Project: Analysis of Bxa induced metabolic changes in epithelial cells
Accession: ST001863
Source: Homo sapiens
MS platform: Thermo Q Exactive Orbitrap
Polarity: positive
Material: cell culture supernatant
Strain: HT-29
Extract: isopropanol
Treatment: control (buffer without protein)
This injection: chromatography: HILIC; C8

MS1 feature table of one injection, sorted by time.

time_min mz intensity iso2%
1.77 107.085 2.7e4 -
1.77 245.175 2.3e4 -
1.77 221.175 2.3e4 -
1.77 81.070 2.3e4 -
1.77 147.117 2.2e4 -
1.77 125.096 2.1e4 -
1.78 409.176 1.2e5 -
1.78 432.251 7.1e4 -
1.78 278.160 6.0e4 -
1.78 320.207 4.6e4 -
1.78 508.312 3.9e4 -
1.78 772.513 2.8e4 -
1.78 215.128 2.5e4 -
1.78 243.123 2.4e4 -
1.78 233.138 2.3e4 -
1.78 415.194 2.1e4 -
1.78 261.243 2.1e4 -
1.78 339.105 2.1e4 -
1.78 337.155 2.0e4 -
1.78 724.528 1.9e4 -
1.78 508.276 1.9e4 -
1.78 369.080 2.0e5 -
1.78 404.220 1.3e5 -
1.78 97.065 6.6e4 -
1.78 310.311 5.3e4 -
1.78 250.165 5.3e4 -
1.78 356.280 4.0e4 -
1.78 107.070 3.8e4 -
1.78 403.194 3.5e4 -
1.78 213.112 3.3e4 -
1.78 273.170 3.1e4 -
1.78 295.115 2.1e4 -
1.79 191.179 1.6e5 -
1.79 387.181 1.2e5 -
1.79 404.207 9.7e4 -
1.79 260.150 7.3e4 -
1.79 297.243 6.7e4 -
1.79 264.254 5.4e4 -
1.79 650.323 4.7e4 -
1.79 214.180 4.1e4 -
1.79 167.107 3.1e4 -
1.79 185.117 3.0e4 -
1.79 432.239 2.9e4 -
1.79 269.209 2.5e4 -
1.79 334.311 2.4e4 -
1.79 392.315 2.3e4 -
1.79 290.160 1.7e5 -
1.79 135.117 6.4e4 -
1.79 308.207 4.4e4 -
1.79 134.071 3.5e4 -
1.79 121.101 3.4e4 -
1.79 398.239 3.4e4 -
1.79 242.212 2.7e4 -
1.80 295.111 4.8e4 -
1.80 378.358 2.1e4 -
1.81 329.158 4.1e4 -
1.81 410.239 2.4e4 -
1.81 561.312 3.8e4 -
1.81 352.233 2.0e4 -
1.82 354.337 9.1e4 -
1.82 192.138 6.7e4 -
1.82 338.093 6.1e4 -
1.82 265.266 2.5e4 -
1.82 286.986 1.3e5 -
1.82 308.046 1.1e5 -
1.82 256.003 8.3e4 -
1.82 324.202 7.8e4 -
1.82 529.000 5.9e4 -
1.82 364.343 4.6e4 -
1.82 304.015 3.2e4 -
1.82 74.096 3.2e4 -
1.82 263.667 2.6e4 -
1.82 265.269 2.0e4 -
1.83 283.051 1.9e5 -
1.83 487.974 1.3e5 -
1.83 281.035 1.2e5 -
1.83 264.739 2.6e4 -
1.83 460.963 2.2e4 -
1.83 266.001 1.7e5 -
1.83 352.322 1.5e5 -
1.83 280.999 4.4e4 -
1.83 296.046 2.8e4 -
1.84 350.327 4.4e4 -
1.84 367.133 2.3e4 -
1.84 409.180 3.9e4 -
1.84 422.151 3.5e4 -
1.84 333.300 2.8e4 -
1.84 171.138 2.7e4 -
1.84 331.175 2.6e4 -
1.84 266.349 2.5e4 -
1.85 333.145 1.6e5 -
1.85 436.255 1.5e5 -
1.85 336.202 1.3e5 -
1.85 319.285 9.1e4 -
1.85 643.226 4.8e4 -
1.85 731.102 3.4e4 -
1.85 277.201 3.4e4 -
1.85 225.112 3.4e4 -
1.85 294.228 3.2e4 -
1.86 266.001 1.5e5 -
